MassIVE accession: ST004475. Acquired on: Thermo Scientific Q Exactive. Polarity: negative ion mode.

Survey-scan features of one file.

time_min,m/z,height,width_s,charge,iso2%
9.49,362.051,5.3e4,8,-,-
9.49,152.986,4.7e4,20,-,-
9.49,305.069,3.9e4,8,-,-
9.50,412.882,2.8e5,21,-,-
9.50,80.963,2.2e5,5,-,-
9.50,488.877,1.1e5,10,-,-
9.50,512.822,5.1e4,13,-,-
9.50,97.959,3.5e4,21,-,-
9.51,198.918,2.8e5,21,-,-
9.51,425.081,1.2e5,11,-,-
9.51,510.859,1.2e5,17,-,-
9.51,282.963,1.0e5,11,-,-
9.51,295.986,6.8e4,14,-,-
9.51,175.946,5.9e4,8,-,-
9.51,292.915,5.8e4,16,-,-
9.51,219.012,5.4e4,11,-,-
9.51,414.846,4.1e4,12,-,-
9.52,140.977,1.3e5,21,-,-
9.52,285.973,4.4e4,12,-,-
9.52,139.980,3.9e4,15,-,-
9.52,352.890,3.5e4,27,-,-
9.52,232.902,3.3e4,21,-,-
9.52,380.939,3.1e4,5,-,-
9.54,390.900,3.3e5,11,-,-
9.54,296.982,2.4e5,14,-,-
9.54,141.070,1.6e5,6,-,-
9.54,334.880,1.3e5,23,-,-
9.54,156.999,9.6e4,10,-,-
9.54,610.799,4.3e4,6,-,-
9.54,776.109,3.6e4,12,-,-
9.54,220.943,3.5e4,15,-,-
9.55,98.956,1.7e5,17,-,-
9.55,97.974,1.1e5,21,-,-
9.55,184.002,9.1e4,13,-,-
9.55,398.886,5.7e4,13,-,-
9.55,608.836,5.6e4,13,-,-
9.55,289.115,5.5e4,9,-,-
9.55,294.928,5.4e4,12,-,-
9.55,198.983,4.7e4,24,-,-
9.55,378.887,3.4e4,39,-,-
9.55,644.907,3.3e4,15,-,-
9.56,78.981,3.4e5,5,-,-
9.56,138.980,3.9e4,15,-,-
9.57,140.963,1.7e5,6,-,-
9.57,297.153,8.6e4,89,1,-
9.57,176.860,4.9e4,9,-,-
9.58,198.893,8.9e4,20,-,-
9.58,458.853,4.6e4,24,-,-
9.58,202.932,4.6e4,14,-,-
9.59,196.951,1.4e5,16,-,-
9.59,195.035,6.1e4,7,-,-
9.59,138.971,5.2e4,63,-,-
9.59,177.012,3.4e4,7,-,-
9.59,163.025,3.1e4,68,-,-
9.60,496.863,4.0e4,11,-,-
9.61,78.936,3.5e5,5,-,-
9.61,140.964,1.7e5,4,-,-
9.61,194.860,6.9e4,5,-,-
9.61,409.146,3.6e4,25,-,-
9.61,191.106,3.5e4,5,-,-
9.61,610.090,3.1e4,7,-,-
9.62,178.884,3.0e5,21,-,-
9.62,79.963,3.4e4,24,-,-
9.63,387.552,2.5e5,12,2,-
9.63,141.070,1.6e5,2,-,-
9.64,744.084,3.2e5,5,1,-
9.67,323.029,5.6e4,5,-,-
9.67,601.009,4.1e4,7,-,-
9.67,179.884,3.6e4,19,-,-
9.68,197.895,3.2e5,22,1,-
9.68,78.937,2.4e5,4,-,-
9.68,585.047,2.2e5,6,1,-
9.68,300.001,4.9e4,5,-,-
9.68,105.955,4.4e4,10,-,-
9.68,296.820,4.4e4,10,-,-
9.69,141.071,1.7e5,6,-,-
9.69,194.900,1.5e5,20,-,-
9.69,113.025,1.5e5,10,-,-
9.69,160.935,1.5e5,17,-,-
9.69,175.025,9.4e4,7,-,-
9.69,289.512,8.9e4,5,2,-
9.69,292.020,7.4e4,6,-,-
9.69,196.886,6.4e4,14,-,-
9.69,115.921,3.8e4,17,-,-
9.70,363.020,3.5e4,7,-,-
9.71,265.043,2.2e5,8,-,-
9.71,134.895,1.7e5,16,-,-
9.71,262.032,5.6e4,8,-,-
9.73,98.025,3.3e5,3,-,-
9.73,128.035,2.4e5,10,-,-
9.73,124.052,2.2e5,2,-,-
9.73,106.041,1.7e5,11,-,-
9.73,123.057,1.6e5,8,-,-
9.73,116.035,1.5e5,3,-,-
9.73,94.030,1.3e5,3,-,-
9.73,112.041,1.3e5,4,-,-
9.73,88.040,1.2e5,6,-,-
9.73,86.025,1.0e5,2,-,-
9.73,118.051,9.4e4,4,-,-
9.73,108.046,8.6e4,3,-,-
9.73,131.091,8.1e4,6,-,-
9.73,130.051,7.7e4,2,-,-
9.73,269.212,7.6e4,4,-,-
9.73,150.056,6.4e4,4,-,-
9.73,142.051,6.1e4,7,-,-
9.73,124.040,5.7e4,5,-,-
9.73,144.067,5.3e4,8,-,-
9.73,158.082,5.2e4,5,-,-
9.73,151.051,5.2e4,3,-,-
9.73,110.025,4.7e4,14,-,-
9.73,139.051,3.7e4,9,-,-
9.73,165.067,3.7e4,5,-,-
9.73,196.073,3.6e4,9,-,-
9.73,127.051,3.5e4,10,-,-
9.73,120.987,3.4e4,41,-,-
9.74,184.098,1.1e5,4,-,-
9.74,102.056,1.1e5,4,-,-
9.74,156.999,8.1e4,7,-,-
9.74,259.022,7.7e4,7,-,-
9.74,125.036,6.5e4,4,-,-
9.74,274.872,6.2e4,17,-,-
9.74,110.036,5.2e4,8,-,-
9.75,423.161,3.1e4,23,-,-
9.75,78.982,2.0e5,8,-,-
9.75,254.959,9.3e4,35,-,-
9.79,263.475,1.2e5,11,-,-
9.79,236.903,8.8e4,41,-,-
9.79,312.464,5.2e4,10,-,-
9.79,190.936,4.5e4,13,-,-
9.79,83.001,3.5e4,13,-,-
9.80,293.486,7.4e4,12,-,-
9.81,625.948,7.1e4,10,-,-
9.82,603.965,1.6e5,11,1,-
9.82,527.970,1.5e5,11,-,-
9.82,314.880,3.1e4,22,-,-
9.83,156.999,8.7e4,3,-,-
9.84,254.913,2.8e5,45,-,-
9.84,78.937,1.9e5,5,-,-
9.85,252.491,1.6e5,11,-,-
9.85,273.002,1.1e5,7,-,-
9.85,427.026,6.2e4,11,-,-
9.85,587.979,5.2e4,10,1,-
9.86,337.041,4.4e4,29,-,-
9.88,140.963,1.7e5,6,-,-
9.89,156.999,7.8e4,4,-,-
9.89,402.011,3.9e4,11,-,-
9.91,141.071,1.7e5,2,-,-
9.91,164.021,5.7e4,37,-,-
9.95,312.172,3.6e4,74,-,-
9.96,294.993,2.1e5,29,-,-
9.96,336.888,8.7e4,43,-,-
9.96,293.997,6.0e4,28,-,-
9.97,434.864,5.5e4,28,-,-
9.97,298.932,5.4e4,135,-,-
9.98,95.976,3.4e4,52,-,-
9.99,105.955,3.1e4,4,-,-
10.03,97.000,3.2e5,5,-,-
10.03,78.937,1.1e5,12,-,-
10.03,156.999,8.6e4,5,-,-
10.04,96.939,2.8e5,4,-,-
10.05,140.963,1.9e5,14,-,-
10.10,156.999,7.5e4,4,-,-
10.11,159.965,3.5e5,36,-,-
10.11,96.939,2.9e5,6,-,-
10.11,475.989,3.7e4,22,-,-
10.12,141.070,1.9e5,5,-,-
10.12,399.995,4.5e4,21,-,-
10.13,242.200,3.9e4,8,-,-
10.14,442.017,3.8e4,13,-,-
10.16,140.963,1.9e5,3,-,-
10.16,241.958,4.4e4,13,-,-
10.17,380.544,1.1e5,11,2,-
10.17,259.022,5.7e4,10,-,-
10.17,362.039,5.5e4,26,-,-
10.19,122.985,1.3e5,29,-,-
10.19,190.936,5.8e4,27,-,-
10.20,378.013,8.3e4,19,-,-
10.20,165.041,3.6e4,103,-,-
10.20,213.186,3.1e4,224,-,-
10.21,97.000,2.5e5,7,-,-
10.21,78.981,9.0e4,7,-,-
10.22,141.071,1.9e5,6,-,-
10.23,402.995,1.3e5,15,-,-
10.23,324.083,5.4e4,27,-,-
10.23,252.924,4.0e4,32,-,-
10.24,240.977,3.6e4,14,-,-
10.26,105.955,3.4e4,10,-,-
10.28,156.999,8.8e4,12,-,-
10.28,241.959,3.6e4,13,-,-
10.33,96.939,2.0e5,13,-,-
10.33,155.874,5.0e4,78,-,-
10.34,189.041,3.5e4,56,-,-
10.36,132.086,4.1e4,34,-,-
10.38,217.108,3.2e4,64,-,-
10.39,78.936,6.9e4,22,-,-
10.40,140.963,1.9e5,6,-,-
10.40,156.999,8.6e4,7,-,-
10.42,136.863,4.0e4,20,-,-
10.46,97.000,1.5e5,6,-,-
10.47,96.939,1.5e5,10,-,-
